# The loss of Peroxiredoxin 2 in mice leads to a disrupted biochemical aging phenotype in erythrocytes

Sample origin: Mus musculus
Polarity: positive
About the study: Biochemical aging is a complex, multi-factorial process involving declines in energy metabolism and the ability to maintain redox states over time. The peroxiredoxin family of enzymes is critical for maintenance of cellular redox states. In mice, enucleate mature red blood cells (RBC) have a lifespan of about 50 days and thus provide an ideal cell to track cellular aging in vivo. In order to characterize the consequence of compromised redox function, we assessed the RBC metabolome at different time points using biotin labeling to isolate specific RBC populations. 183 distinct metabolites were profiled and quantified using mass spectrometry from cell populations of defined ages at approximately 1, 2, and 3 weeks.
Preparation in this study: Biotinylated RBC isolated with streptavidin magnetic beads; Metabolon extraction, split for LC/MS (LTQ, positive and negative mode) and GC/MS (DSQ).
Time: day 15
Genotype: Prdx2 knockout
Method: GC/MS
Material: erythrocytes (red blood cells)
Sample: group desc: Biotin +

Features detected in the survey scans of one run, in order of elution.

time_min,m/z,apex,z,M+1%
14.54,324.2,7.5e4,-,-
14.55,132.7,2.1e5,-,-
14.55,339.5,8.7e4,-,-
14.56,131.1,9.5e4,-,-
14.56,105.1,1.0e5,-,-
14.56,71.2,9.6e4,-,-
14.56,190.1,9.3e4,-,-
14.56,430.8,7.4e4,-,-
14.56,429.9,7.3e4,-,-
14.57,197.1,1.4e5,-,-
14.57,280.2,1.6e5,-,-
14.57,115.1,9.1e4,-,-
14.57,278.8,7.0e4,-,-
14.58,119.1,1.4e5,-,-
14.58,356.2,9.7e4,-,-
14.58,279.3,9.1e4,-,-
14.58,204.7,1.2e5,-,-
14.60,145.2,7.5e4,-,-
14.60,251.1,1.0e5,-,-
14.61,176.6,1.1e5,-,-
14.61,269.1,7.9e4,-,-
14.61,146.0,1.2e5,-,-
14.61,250.2,7.3e4,-,-
14.62,163.1,1.1e5,-,-
14.62,254.1,7.8e4,-,-
14.62,222.1,9.9e4,-,-
14.62,82.1,8.3e4,-,-
14.62,165.1,7.0e4,-,-
14.63,280.0,1.4e5,-,-
14.63,190.5,1.2e5,-,-
14.63,95.1,8.2e4,-,-
14.63,416.0,7.6e4,-,-
14.63,71.1,7.3e4,-,-
14.64,205.6,2.3e5,-,-
14.64,238.1,7.2e4,-,-
14.64,253.3,9.5e4,-,-
14.64,196.8,7.6e4,-,-
14.66,339.7,9.4e4,-,-
14.66,118.9,1.5e5,-,-
14.66,134.1,1.3e5,-,-
14.66,431.3,7.7e4,-,-
14.67,253.0,8.9e4,-,-
14.67,279.4,7.9e4,-,-
14.68,266.6,1.9e5,-,-
14.69,193.9,7.9e4,-,-
14.69,503.2,7.5e4,-,-
14.69,268.1,1.3e5,-,-
14.69,251.2,7.0e4,-,-
14.70,269.2,1.1e5,-,-
14.71,326.2,1.7e5,-,-
14.71,401.2,9.8e4,-,-
14.71,264.5,9.6e4,-,-
14.72,176.1,2.0e5,-,-
14.72,356.2,1.9e5,-,-
14.72,357.2,1.8e5,-,-
14.72,277.5,9.7e4,-,-
14.72,138.2,3.3e5,-,-
14.72,449.3,3.2e5,1,34
14.72,464.5,3.1e5,1,38
14.72,86.1,2.6e5,-,-
14.72,114.1,1.8e5,-,-
14.72,235.2,1.6e5,-,-
14.72,371.5,1.4e5,-,-
14.72,343.8,1.0e5,-,-
14.72,431.2,1.0e5,-,-
14.72,278.9,7.3e4,-,-
14.72,62.1,7.1e4,-,-
14.72,220.2,3.1e5,-,-
14.72,98.1,3.0e5,-,-
14.72,178.2,2.7e5,-,-
14.72,300.8,2.3e5,-,-
14.72,100.2,1.6e5,-,-
14.72,344.2,1.5e5,-,-
14.72,223.1,1.0e5,-,-
14.72,290.3,7.7e4,-,-
14.73,192.2,3.3e5,-,-
14.73,325.1,3.2e5,-,-
14.73,343.1,2.6e5,-,-
14.73,352.4,2.2e5,-,-
14.73,180.2,2.2e5,-,-
14.73,279.8,1.7e5,-,-
14.73,251.1,1.7e5,-,-
14.73,365.8,1.6e5,-,-
14.73,226.4,1.4e5,-,-
14.73,351.5,1.4e5,-,-
14.73,244.3,1.3e5,-,-
14.73,416.3,1.2e5,1,40
14.73,321.7,1.1e5,-,-
14.73,88.0,1.1e5,-,-
14.73,316.3,9.3e4,-,-
14.73,309.3,8.8e4,-,-
14.73,400.2,8.6e4,-,-
14.73,293.0,8.1e4,-,-
14.73,236.2,7.7e4,-,-
14.73,126.2,3.4e5,-,-
14.73,456.6,2.9e5,-,-
14.73,365.3,2.7e5,-,-
14.73,249.2,2.5e5,-,-
14.73,314.3,2.4e5,-,-
14.73,239.2,2.4e5,-,-
14.73,170.2,2.3e5,-,-
14.73,230.4,2.3e5,-,-
14.73,210.1,2.2e5,-,-
14.73,102.1,2.0e5,-,-
14.73,430.2,2.0e5,-,-
14.73,243.3,1.9e5,-,-
14.73,364.4,1.9e5,-,-
14.73,250.2,1.9e5,-,-
14.73,140.2,1.9e5,-,-
14.73,372.7,1.9e5,-,-
14.73,287.4,1.7e5,-,-
14.73,60.1,1.6e5,-,-
14.73,90.4,1.6e5,-,-
14.73,240.2,1.5e5,-,-
14.73,222.2,1.5e5,-,-
14.73,363.5,1.5e5,-,-
14.73,315.3,1.5e5,-,-
14.73,224.0,1.5e5,-,-
14.73,87.1,1.4e5,-,-
14.73,323.2,1.4e5,-,-
14.73,300.0,1.3e5,-,-
14.73,312.1,1.3e5,-,-
14.73,322.3,1.3e5,-,-
14.73,441.3,1.3e5,-,-
14.73,288.3,1.3e5,-,-
14.73,60.6,1.2e5,-,-
14.73,345.3,1.2e5,1,29
14.73,456.0,1.2e5,-,-
14.73,252.2,1.2e5,-,-
14.73,225.2,1.2e5,-,-
14.73,320.5,1.1e5,-,-
14.73,461.2,1.0e5,1,47
14.73,291.2,1.0e5,-,-
14.73,317.3,9.0e4,-,-
14.73,270.3,8.7e4,-,-
14.73,289.3,8.4e4,-,-
14.73,318.3,8.1e4,1,35
14.73,319.9,8.1e4,-,-
14.73,452.5,8.1e4,-,-
14.73,386.5,8.0e4,-,-
14.73,337.1,7.5e4,-,-
14.73,304.2,7.3e4,-,-
14.74,202.3,3.4e5,-,-
14.74,154.2,3.3e5,-,-
14.74,253.1,3.1e5,-,-
14.74,89.1,3.1e5,-,-
14.74,66.2,3.1e5,-,-
14.74,182.2,3.1e5,-,-
14.74,313.3,2.9e5,-,-
14.74,211.2,2.9e5,-,-
14.74,324.4,2.8e5,-,-
14.74,184.2,2.7e5,-,-
14.74,54.1,2.6e5,-,-
14.74,311.4,2.5e5,-,-
14.74,232.3,2.3e5,-,-
14.74,300.2,2.3e5,-,-
14.74,350.9,2.3e5,-,-
14.74,442.4,2.2e5,-,-
14.74,310.9,2.1e5,-,-
14.74,299.2,2.1e5,-,-
14.74,168.0,2.1e5,-,-
14.74,242.4,1.8e5,-,-
14.74,323.7,1.8e5,-,-
14.74,285.3,1.7e5,-,-
14.74,65.1,1.7e5,-,-
14.74,271.3,1.6e5,-,-
14.74,297.1,1.6e5,1,31
14.74,312.3,1.6e5,-,-
14.74,272.3,1.4e5,-,-
14.74,286.4,1.3e5,-,-
14.74,358.0,1.2e5,-,-
14.74,361.2,1.1e5,-,-
14.74,387.3,9.6e4,-,-
14.74,266.1,9.2e4,-,-
14.74,90.0,2.5e5,-,-
14.74,269.2,1.5e5,-,-
14.74,280.1,1.5e5,-,-
14.74,258.1,1.1e5,-,-
14.74,297.4,9.4e4,-,-
14.74,296.0,8.3e4,-,-
14.74,347.8,7.7e4,-,-
14.75,415.7,9.7e4,-,-
14.75,328.0,1.5e5,-,-
14.76,340.1,1.6e5,-,-
14.76,220.0,7.3e4,-,-
14.76,345.4,7.1e4,-,-
14.77,400.7,8.2e4,-,-
14.77,188.4,7.4e4,-,-
14.77,159.1,8.1e4,-,-
14.78,328.6,1.2e5,-,-
14.78,279.3,9.8e4,-,-
14.79,146.3,1.5e5,-,-
14.80,353.2,9.8e4,-,-
14.80,324.2,1.1e5,-,-
14.80,96.9,9.5e4,-,-
14.80,144.0,9.5e4,-,-
14.81,431.2,8.5e4,1,45
14.81,284.1,1.0e5,-,-
14.81,81.0,1.0e5,-,-
14.81,109.0,7.1e4,-,-
14.81,121.4,7.1e4,-,-
14.82,57.0,1.1e5,-,-
14.82,237.2,7.4e4,-,-
14.83,89.0,9.6e4,-,-
14.83,278.7,7.0e4,-,-
14.83,340.0,1.1e5,-,-
14.83,175.0,1.0e5,-,-
14.83,146.0,9.6e4,-,-
14.83,57.2,9.1e4,-,-
14.83,279.7,8.4e4,-,-
14.84,354.6,1.2e5,-,-
14.84,339.0,1.2e5,-,-
14.84,203.6,8.2e4,-,-
14.85,415.1,1.4e5,-,-
14.85,205.6,2.1e5,-,-
14.85,280.3,1.6e5,-,-
14.85,71.2,9.8e4,-,-
14.85,324.5,8.5e4,-,-
14.85,503.1,7.0e4,1,47
14.86,114.9,9.0e4,-,-
14.86,92.9,8.4e4,-,-
14.86,71.6,9.4e4,-,-
14.86,189.7,8.5e4,-,-
14.86,416.1,7.9e4,-,-
14.86,266.4,1.2e5,-,-
14.86,428.7,1.1e5,-,-
14.86,328.7,8.4e4,-,-
14.86,196.6,7.5e4,-,-
14.87,118.7,1.2e5,-,-
14.87,339.7,1.0e5,-,-
14.87,146.4,1.5e5,-,-
14.88,145.4,8.8e4,-,-
14.88,279.4,1.3e5,-,-
14.89,128.9,7.0e4,-,-
14.90,489.2,7.3e4,-,-
14.90,205.6,2.3e5,-,-
14.90,204.3,1.5e5,-,-
14.90,146.2,1.1e5,-,-
14.90,278.9,1.1e5,-,-
14.90,340.1,1.1e5,-,-
14.90,428.4,7.7e4,-,-
14.91,254.1,8.3e4,-,-
14.91,401.2,8.1e4,-,-
14.91,324.7,1.7e5,-,-
14.91,280.3,1.5e5,-,-
14.91,161.1,9.1e4,-,-
14.92,90.7,7.0e4,-,-
14.92,117.1,1.0e5,-,-
14.93,429.5,1.5e5,-,-
14.93,162.6,1.1e5,-,-
14.93,189.0,7.5e4,-,-
14.93,91.1,7.9e4,-,-
14.94,339.0,9.0e4,-,-
14.94,269.2,9.6e4,1,31
14.94,403.1,7.3e4,-,-
14.95,134.1,1.4e5,-,-
14.95,165.1,1.2e5,-,-
14.95,354.3,9.2e4,-,-
14.95,251.1,1.6e5,-,-
14.95,149.1,1.2e5,-,-
14.95,145.0,8.6e4,-,-
14.95,124.9,7.5e4,-,-
14.95,205.1,2.2e5,-,-
14.95,339.4,1.1e5,-,-
14.96,280.2,2.0e5,-,-
14.96,194.1,1.1e5,-,-
14.96,294.8,1.0e5,-,-
14.96,278.7,9.7e4,-,-
14.96,220.1,7.6e4,-,-
14.96,402.0,7.1e4,-,-
14.97,284.1,1.2e5,-,-
14.97,132.2,1.1e5,-,-
14.97,219.2,1.1e5,-,-
14.97,264.6,9.6e4,-,-
14.97,145.2,9.1e4,-,-
14.97,399.1,7.9e4,-,-
14.98,205.9,2.8e5,-,-
14.98,324.3,7.8e4,-,-
14.98,223.1,7.6e4,-,-
14.98,195.1,1.2e5,-,-
14.98,279.5,7.7e4,-,-
14.99,269.2,9.2e4,-,-
14.99,119.1,1.6e5,-,-
14.99,222.1,1.0e5,-,-
14.99,96.8,1.0e5,-,-
14.99,149.3,8.3e4,-,-
15.00,93.1,8.1e4,-,-
15.00,204.6,8.0e4,-,-
15.00,176.4,7.3e4,-,-
15.00,203.1,7.2e4,-,-
15.00,322.8,7.0e4,-,-
15.00,279.2,9.5e4,-,-
15.00,178.1,9.0e4,-,-
15.00,343.0,2.5e5,-,-
15.00,103.1,1.1e5,-,-
15.00,121.1,1.1e5,-,-
15.00,118.1,8.4e4,-,-
15.00,67.1,7.9e4,-,-
15.01,129.2,1.8e5,-,-
15.01,190.5,1.6e5,-,-
15.01,71.7,1.0e5,-,-
15.01,57.1,9.7e4,-,-
15.01,69.2,9.5e4,-,-
15.01,146.4,1.8e5,-,-
15.01,97.2,1.2e5,-,-
15.01,120.6,1.0e5,-,-
15.01,343.7,9.1e4,-,-
15.02,400.6,1.0e5,-,-
15.02,251.3,8.5e4,-,-
15.02,58.1,7.7e4,-,-
15.02,416.7,7.3e4,-,-
15.02,382.4,7.1e4,-,-
15.02,428.5,7.8e4,-,-
15.02,401.4,7.1e4,-,-
15.03,354.7,1.9e5,-,-
15.03,210.1,1.2e5,-,-
15.03,329.0,8.0e4,-,-
15.03,91.2,8.0e4,-,-
15.04,87.1,7.8e4,-,-
15.04,176.1,7.3e4,-,-
15.05,340.0,8.5e4,-,-
15.05,189.0,7.8e4,-,-
15.06,284.1,1.0e5,-,-
15.08,254.0,8.3e4,-,-
15.08,268.5,8.0e4,-,-
15.08,93.0,7.9e4,-,-
15.08,428.7,1.5e5,-,-
15.08,220.0,7.2e4,-,-
15.09,279.6,1.2e5,-,-
15.09,339.7,1.1e5,-,-
15.09,145.9,9.2e4,-,-
15.09,204.9,1.8e5,-,-
15.09,415.1,1.6e5,-,-
15.09,210.8,8.8e4,-,-
15.10,251.1,1.4e5,-,-
15.10,338.9,7.3e4,-,-
15.10,277.4,7.4e4,-,-
15.11,120.2,7.6e4,-,-
15.11,218.1,7.3e4,-,-
15.11,115.2,7.1e4,-,-
15.12,266.7,1.4e5,-,-
15.12,87.2,7.9e4,-,-
15.12,93.1,7.2e4,-,-
15.12,94.7,7.5e4,-,-
15.13,196.9,9.5e4,-,-
15.13,131.2,9.3e4,-,-
15.13,387.0,7.5e4,-,-
15.13,489.2,7.3e4,-,-
15.13,190.3,1.3e5,-,-
15.13,354.7,9.4e4,-,-
15.14,340.3,2.7e5,-,-
15.14,146.1,1.2e5,-,-
15.14,102.6,8.8e4,-,-
15.15,329.1,9.0e4,-,-
15.15,72.0,1.9e5,-,-
15.15,77.1,9.3e4,-,-
15.15,399.1,9.1e4,-,-
15.16,204.3,1.3e5,-,-
15.16,428.4,1.1e5,-,-
15.16,165.1,8.3e4,-,-
15.16,339.3,7.7e4,-,-
15.16,222.2,7.4e4,-,-
15.17,268.1,1.5e5,-,-
15.17,430.2,1.3e5,-,-
15.17,315.0,7.2e4,-,-
15.17,95.3,1.0e5,-,-
15.18,179.1,1.4e5,-,-
15.18,132.1,8.7e4,-,-
15.18,189.2,1.0e5,-,-
15.18,338.7,9.6e4,-,-
15.18,278.6,9.2e4,-,-
15.18,490.1,7.1e4,-,-
15.19,279.0,8.9e4,-,-
15.19,339.7,8.1e4,-,-
15.20,117.1,8.5e4,-,-
15.20,429.1,2.8e5,-,-
15.21,324.5,8.4e4,-,-
15.21,252.8,7.6e4,-,-
15.21,115.0,7.6e4,-,-
15.21,326.1,1.6e5,-,-
15.21,204.8,1.3e5,-,-
15.21,339.2,1.3e5,-,-
15.21,428.2,7.0e4,-,-
15.22,280.5,3.2e5,-,-
15.22,91.2,7.8e4,-,-
15.22,417.0,7.1e4,1,14
15.22,96.9,9.6e4,-,-
15.22,203.9,8.4e4,-,-
15.22,146.3,1.7e5,-,-
15.23,299.0,8.2e4,1,26
15.24,196.6,8.5e4,-,-
15.25,119.1,1.5e5,-,-
15.25,220.4,1.1e5,-,-
15.25,69.1,7.4e4,-,-
15.25,96.4,1.7e5,-,-
15.25,210.1,9.0e4,-,-
15.25,69.8,7.5e4,-,-
15.25,278.9,7.3e4,-,-
15.25,254.1,9.8e4,-,-
15.25,239.0,8.3e4,-,-
